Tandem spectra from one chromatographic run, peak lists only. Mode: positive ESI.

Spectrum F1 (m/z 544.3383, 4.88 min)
86.063;4,
104.076;25,
105.079;2,
124.971;5,
184.052;100,
185.055;6,
258.096;2,
439.275;12,
440.281;2,
455.272;9,
456.277;2,
526.326;4,
527.327;2,
542.332;1,
544.340;17

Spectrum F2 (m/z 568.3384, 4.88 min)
86.063;4,
104.076;25,
124.971;5,
146.956;3,
162.992;1,
184.052;100,
185.056;5,
191.005;1,
258.092;3,
385.268;2,
507.244;14,
508.255;3,
509.256;1,
550.324;5,
550.413;1,
551.327;1,
566.317;2,
568.337;14

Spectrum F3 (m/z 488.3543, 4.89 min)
95.053;3,
97.069;5,
98.951;2,
104.076;83,
105.078;10,
107.055;2,
121.074;8,
123.089;2,
132.075;24,
133.078;2,
135.090;9,
137.104;2,
149.104;2,
163.120;2,
169.044;2,
219.191;3,
225.009;2,
237.204;5,
255.216;2,
282.965;3,
311.247;10,
312.248;2,
313.265;4,
314.270;4,
329.256;3,
331.194;2,
419.172;2,
431.236;3,
437.183;2,
486.110;3,
488.354;100

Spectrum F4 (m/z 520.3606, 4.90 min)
91.021;1,
95.055;1,
100.080;2,
104.075;1,
105.040;1,
109.072;1,
117.040;1,
119.055;1,
131.058;1,
133.074;1,
144.076;4,
145.076;1,
184.052;3,
218.121;1,
236.132;11,
237.135;2,
431.272;1,
432.275;1,
502.348;1,
520.360;100

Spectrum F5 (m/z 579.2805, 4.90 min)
115.007;2,
148.997;2,
154.986;3,
184.050;1,
212.964;2,
230.976;8,
248.990;10,
313.262;1,
341.040;6,
353.257;100,
354.260;19,
355.262;3,
395.270;4,
396.265;1,
445.287;2,
481.312;2,
482.312;1,
579.278;12

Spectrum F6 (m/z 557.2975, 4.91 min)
71.049;4,
81.035;4,
83.051;5,
84.056;1,
85.067;6,
95.053;9,
97.068;3,
99.014;1,
99.084;2,
108.997;2,
109.071;8,
111.015;1,
111.088;2,
123.089;7,
125.105;1,
127.011;2,
137.105;5,
138.110;1,
151.123;2,
165.141;1,
184.053;1,
190.982;2,
221.208;3,
222.209;1,
239.221;53,
240.224;7,
241.225;1,
257.232;11,
258.237;1,
275.246;2,
313.262;100,
314.266;20,
315.271;3,
331.274;3

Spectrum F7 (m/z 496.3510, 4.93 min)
86.062;3,
104.076;1,
124.972;5,
144.077;3,
184.052;100,
185.055;5,
236.132;15,
237.137;2,
313.263;1,
325.263;1,
478.345;2

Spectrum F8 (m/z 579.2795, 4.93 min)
104.076;3,
134.899;2,
146.958;5,
148.994;3,
152.030;3,
154.916;2,
180.938;3,
184.052;4,
198.945;2,
212.965;3,
226.922;2,
230.979;11,
240.084;5,
241.100;2,
248.988;12,
303.113;2,
313.260;5,
331.206;3,
332.208;3,
341.038;8,
353.257;100,
354.260;41,
386.182;3,
436.348;3,
449.093;3,
459.248;6,
461.244;3,
467.199;3,
478.253;3,
482.316;2,
496.779;3,
521.251;3,
561.266;3,
577.272;3,
577.403;2,
579.284;11

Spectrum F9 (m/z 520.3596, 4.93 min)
86.063;1,
91.022;1,
93.038;1,
95.052;1,
100.081;1,
104.076;2,
117.042;1,
118.021;1,
119.059;1,
123.089;1,
124.972;2,
131.057;1,
136.902;1,
144.077;4,
146.081;1,
146.956;9,
171.093;1,
184.052;9,
218.121;1,
236.132;12,
237.134;2,
239.222;1,
313.263;10,
314.267;2,
325.262;1,
415.274;1,
431.269;3,
432.275;1,
449.194;1,
459.245;4,
460.244;1,
467.203;1,
502.350;1,
503.356;1,
518.318;2,
520.361;100

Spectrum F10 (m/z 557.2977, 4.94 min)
71.048;9,
81.035;5,
85.068;7,
95.054;19,
107.054;6,
109.069;16,
123.089;8,
124.969;5,
137.105;4,
176.035;5,
184.051;12,
196.993;5,
221.210;5,
223.049;7,
239.219;85,
240.217;19,
257.230;9,
258.235;5,
275.251;4,
284.994;6,
299.048;4,
307.187;4,
313.263;100,
314.262;22,
315.275;8,
331.272;6,
356.057;4,
361.267;4,
371.095;4,
409.119;5

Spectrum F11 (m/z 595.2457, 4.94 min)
91.022;7,
142.974;7,
149.104;6,
154.983;8,
170.974;6,
184.051;49,
198.955;7,
200.989;9,
218.936;6,
246.941;8,
253.122;18,
261.015;10,
264.953;13,
282.973;17,
288.983;6,
293.040;16,
295.180;8,
300.983;14,
311.054;6,
313.192;12,
331.204;16,
332.213;7,
339.279;18,
347.164;10,
355.059;9,
376.015;8,
385.270;6,
387.233;9,
529.242;7,
530.265;6,
537.303;25,
538.313;7,
565.244;43,
566.255;12,
593.158;7,
595.245;100

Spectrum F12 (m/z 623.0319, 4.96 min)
289.930;4,
331.943;9,
351.949;6,
353.945;4,
393.963;17,
413.969;10,
415.966;12,
455.981;16,
457.980;4,
475.989;18,
477.985;33,
540.004;82,
541.006;8,
558.015;28,
623.031;100

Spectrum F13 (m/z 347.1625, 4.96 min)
91.009;9,
95.054;10,
112.961;11,
124.961;9,
130.973;63,
142.978;8,
147.003;31,
148.986;41,
156.011;100,
158.971;26,
166.998;22,
170.973;12,
172.988;22,
176.987;10,
182.015;13,
188.987;11,
191.008;15,
194.994;9,
200.989;14,
203.005;24,
209.016;14,
217.018;15,
219.032;35,
228.042;36,
233.015;13,
237.048;14,
261.014;9,
266.131;54,
275.136;28,
293.042;83,
295.178;9,
309.042;11,
311.054;76,
313.196;17,
331.203;19,
347.163;61

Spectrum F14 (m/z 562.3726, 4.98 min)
72.992;1,
86.063;2,
104.076;66,
105.080;5,
132.075;25,
133.077;2,
178.085;9,
179.090;1,
234.117;1,
252.128;1,
501.281;1,
559.127;3,
560.129;2,
562.372;100

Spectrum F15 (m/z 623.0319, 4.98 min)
289.932;5,
331.944;10,
333.940;5,
351.950;6,
393.963;18,
413.970;11,
415.965;10,
455.982;16,
457.979;5,
475.989;15,
477.985;31,
478.982;4,
540.003;85,
541.005;9,
558.015;26,
623.032;100

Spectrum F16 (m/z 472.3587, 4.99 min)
95.053;1,
100.080;2,
104.076;4,
109.070;1,
121.071;1,
132.076;1,
144.076;3,
149.108;1,
218.119;1,
219.195;1,
236.132;29,
237.136;3,
311.245;3,
312.244;1,
313.261;1,
433.221;1,
454.347;4,
455.349;2,
472.359;100

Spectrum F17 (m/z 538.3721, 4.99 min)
73.011;2,
86.063;2,
104.076;67,
105.079;6,
132.075;24,
133.077;2,
178.085;9,
184.050;1,
205.060;1,
223.043;2,
225.026;2,
226.022;1,
227.006;1,
231.875;1,
252.129;3,
266.987;2,
267.982;1,
281.035;1,
284.996;2,
285.992;1,
299.051;2,
344.955;1,
355.057;1,
356.059;2,
357.068;1,
361.275;1,
371.088;1,
391.234;1,
535.317;1,
535.387;4,
536.340;2,
538.372;100

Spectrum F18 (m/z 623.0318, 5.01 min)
125.963;4,
287.935;5,
289.930;6,
331.944;10,
351.950;8,
353.946;4,
393.963;17,
395.958;4,
413.969;10,
415.966;11,
455.983;16,
457.978;4,
475.990;22,
477.985;32,
478.985;4,
540.004;82,
541.007;9,
558.015;29,
623.032;100

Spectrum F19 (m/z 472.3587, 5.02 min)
91.020;1,
95.055;1,
104.076;28,
109.071;2,
113.066;1,
132.076;10,
144.075;8,
145.071;1,
185.110;1,
189.067;1,
212.956;1,
218.125;1,
236.132;53,
237.135;4,
237.205;1,
311.253;4,
313.263;2,
348.241;2,
349.237;2,
353.033;1,
371.152;2,
433.224;3,
454.349;10,
472.358;100

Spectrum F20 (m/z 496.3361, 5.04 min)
86.063;4,
104.076;21,
105.080;1,
124.972;7,
166.039;1,
184.052;100,
185.055;6,
186.056;1,
258.094;2,
313.262;5,
314.265;1,
478.325;5,
479.329;1,
496.337;16

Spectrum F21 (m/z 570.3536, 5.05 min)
86.025;5,
86.063;6,
104.076;43,
124.971;10,
136.904;8,
146.957;5,
154.986;22,
180.938;6,
184.051;100,
185.055;9,
221.990;6,
228.962;7,
246.975;7,
253.236;12,
254.050;5,
302.998;7,
327.275;8,
331.068;4,
331.203;5,
411.173;7,
431.179;12,
449.191;26,
450.191;10,
465.292;7,
467.205;30,
471.190;7,
478.256;15,
485.215;6,
509.255;5,
513.288;4,
523.232;36,
524.241;12,
541.244;9,
550.404;5,
552.344;5,
567.258;4

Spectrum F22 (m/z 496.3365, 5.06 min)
86.063;6,
104.076;22,
105.079;2,
124.972;8,
184.052;100,
185.055;7,
258.095;2,
313.262;5,
314.264;1,
478.325;4,
479.327;1,
496.336;12

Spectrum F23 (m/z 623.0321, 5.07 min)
287.934;4,
289.930;6,
331.943;8,
351.951;5,
393.963;15,
413.970;10,
415.968;11,
455.982;14,
457.978;5,
475.990;15,
477.985;30,
540.004;85,
541.008;10,
558.014;25,
623.032;100

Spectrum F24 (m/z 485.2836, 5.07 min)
71.049;1,
85.067;2,
95.053;3,
98.952;6,
109.072;1,
123.088;1,
154.986;15,
172.999;4,
239.220;3,
247.043;1,
257.232;1,
313.262;100,
314.265;24,
315.267;3,
419.171;3,
437.181;1

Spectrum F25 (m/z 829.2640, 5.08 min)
465.155;8,
491.139;6,
519.134;5,
531.132;12,
533.130;6,
547.164;13,
575.157;23,
576.161;10,
577.151;10,
593.166;12,
594.170;5,
595.165;8,
607.182;8,
635.184;16,
636.185;8,
637.178;7,
663.208;8,
665.200;5,
681.225;18,
683.224;5,
691.206;31,
692.211;11,
693.202;10,
709.217;59,
710.218;22,
711.220;25,
712.221;8,
719.198;30,
720.201;12,
721.200;12,
722.204;6,
737.215;100,
738.217;45,
739.210;49,
740.213;18,
741.212;6

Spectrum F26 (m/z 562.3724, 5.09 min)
86.063;2,
104.076;76,
105.079;5,
132.075;24,
133.077;2,
501.279;1,
562.372;100

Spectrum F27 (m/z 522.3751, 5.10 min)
86.063;1,
100.079;2,
104.075;1,
119.056;1,
124.972;3,
140.042;1,
144.077;3,
147.091;1,
162.088;2,
184.052;56,
185.056;3,
218.121;1,
236.132;11,
237.137;2,
308.249;1,
504.353;1,
520.362;1,
522.376;100

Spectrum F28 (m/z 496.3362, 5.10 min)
86.062;5,
98.952;1,
104.076;26,
105.078;1,
124.972;5,
166.042;1,
184.052;100,
185.055;6,
186.056;2,
221.034;1,
236.134;7,
237.135;1,
258.094;3,
313.260;4,
314.265;2,
407.272;1,
419.173;1,
478.328;3,
494.355;1,
496.339;14

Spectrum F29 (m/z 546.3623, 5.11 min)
81.034;2,
86.063;11,
93.039;2,
100.081;2,
104.077;18,
124.975;3,
145.076;2,
146.957;9,
162.092;4,
166.037;2,
184.052;100,
185.056;4,
186.060;2,
199.014;2,
236.131;22,
237.136;2,
246.975;3,
258.093;3,
332.019;2,
333.083;2,
339.217;2,
339.278;8,
357.222;2,
363.275;2,
419.283;2,
423.061;2,
441.292;6,
442.292;4,
457.198;2,
457.287;3,
475.206;4,
485.259;9,
493.218;2,
528.370;4,
529.362;2,
544.333;4

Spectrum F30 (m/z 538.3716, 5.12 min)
72.992;1,
86.062;3,
104.076;72,
105.079;6,
132.074;26,
184.052;1,
223.048;1,
225.020;1,
266.983;1,
283.005;1,
285.000;1,
299.052;1,
355.062;2,
363.285;1,
535.381;4,
536.379;2,
538.371;100

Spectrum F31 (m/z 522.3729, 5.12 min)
86.062;1,
91.020;1,
93.037;1,
100.080;2,
107.054;1,
119.055;1,
124.972;2,
144.076;4,
145.077;1,
184.052;33,
185.057;2,
218.121;1,
236.133;16,
237.136;1,
308.246;1,
339.278;1,
361.266;1,
504.361;2,
505.364;1,
520.365;1,
522.375;100

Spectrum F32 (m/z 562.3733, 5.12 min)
81.038;1,
86.062;1,
104.076;63,
105.081;4,
132.075;24,
133.078;4,
148.986;1,
171.093;1,
184.053;2,
355.179;1,
559.132;6,
559.293;1,
560.133;3,
562.373;100

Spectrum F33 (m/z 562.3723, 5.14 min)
72.993;2,
86.062;1,
104.076;73,
105.080;4,
108.999;1,
132.075;24,
133.076;2,
178.083;1,
184.052;5,
185.057;2,
187.124;1,
228.960;1,
252.126;1,
287.140;1,
317.671;1,
339.277;1,
417.151;1,
489.213;1,
541.344;1,
542.371;1,
544.358;1,
559.127;10,
559.348;1,
560.131;7,
562.372;100

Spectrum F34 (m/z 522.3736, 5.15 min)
93.038;2,
104.074;1,
107.055;2,
124.972;3,
133.076;1,
144.076;2,
147.092;1,
184.051;42,
185.057;2,
186.056;1,
236.132;13,
237.136;2,
242.938;1,
285.200;1,
300.049;1,
327.291;1,
352.285;1,
370.154;1,
411.208;2,
419.005;1,
435.221;1,
453.227;1,
461.174;1,
474.517;1,
504.355;2,
507.269;1,
520.359;6,
522.376;100

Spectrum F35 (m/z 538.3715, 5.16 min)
73.012;2,
104.075;56,
105.040;3,
105.080;3,
131.063;3,
132.074;15,
133.073;4,
153.995;2,
184.051;5,
194.984;5,
199.131;3,
207.011;2,
223.047;3,
225.023;4,
226.023;3,
245.215;3,
252.918;3,
265.055;2,
266.985;3,
281.035;3,
284.997;13,
287.228;2,
299.051;11,
355.059;9,
356.062;2,
357.060;4,
361.268;3,
371.099;3,
452.654;2,
535.369;3,
536.294;3,
538.371;100

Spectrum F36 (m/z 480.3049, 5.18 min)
83.052;6,
97.070;3,
104.076;5,
109.070;3,
111.087;5,
133.064;3,
140.044;3,
154.984;5,
155.988;3,
157.077;3,
160.901;4,
172.992;3,
237.059;3,
247.231;3,
255.196;4,
265.236;4,
308.280;18,
309.103;3,
313.267;3,
339.279;100,
340.283;20,
401.156;4

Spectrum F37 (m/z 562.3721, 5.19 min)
104.076;68,
105.081;7,
115.061;3,
132.075;22,
184.053;4,
336.251;4,
347.217;3,
384.282;4,
457.196;7,
501.283;5,
559.129;35,
560.132;22,
562.370;100

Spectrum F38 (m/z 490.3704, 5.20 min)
72.993;1,
86.062;2,
104.076;66,
105.079;3,
132.075;23,
133.078;2,
178.085;12,
179.088;1,
234.117;1,
252.128;2,
313.263;1,
419.168;1,
490.370;100

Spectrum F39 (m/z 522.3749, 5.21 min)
86.063;1,
100.081;2,
104.076;5,
105.039;1,
119.057;1,
124.971;1,
133.075;1,
144.076;3,
184.052;24,
185.056;1,
236.132;8,
237.136;1,
258.096;1,
339.280;1,
504.353;1,
522.376;100

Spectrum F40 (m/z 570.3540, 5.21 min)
104.075;26,
116.042;6,
124.970;7,
171.070;5,
184.052;100,
273.956;5,
279.156;7,
313.257;7,
371.168;5,
445.268;6,
453.227;8,
453.281;11,
465.292;33,
466.302;7,
481.211;5,
481.283;18,
504.330;7,
509.276;10,
510.258;7,
549.274;7,
552.340;12,
567.244;6,
567.379;6,
570.349;22

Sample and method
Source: Rivulariaceae (cyanobacteria)
Acquired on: maXis
Method: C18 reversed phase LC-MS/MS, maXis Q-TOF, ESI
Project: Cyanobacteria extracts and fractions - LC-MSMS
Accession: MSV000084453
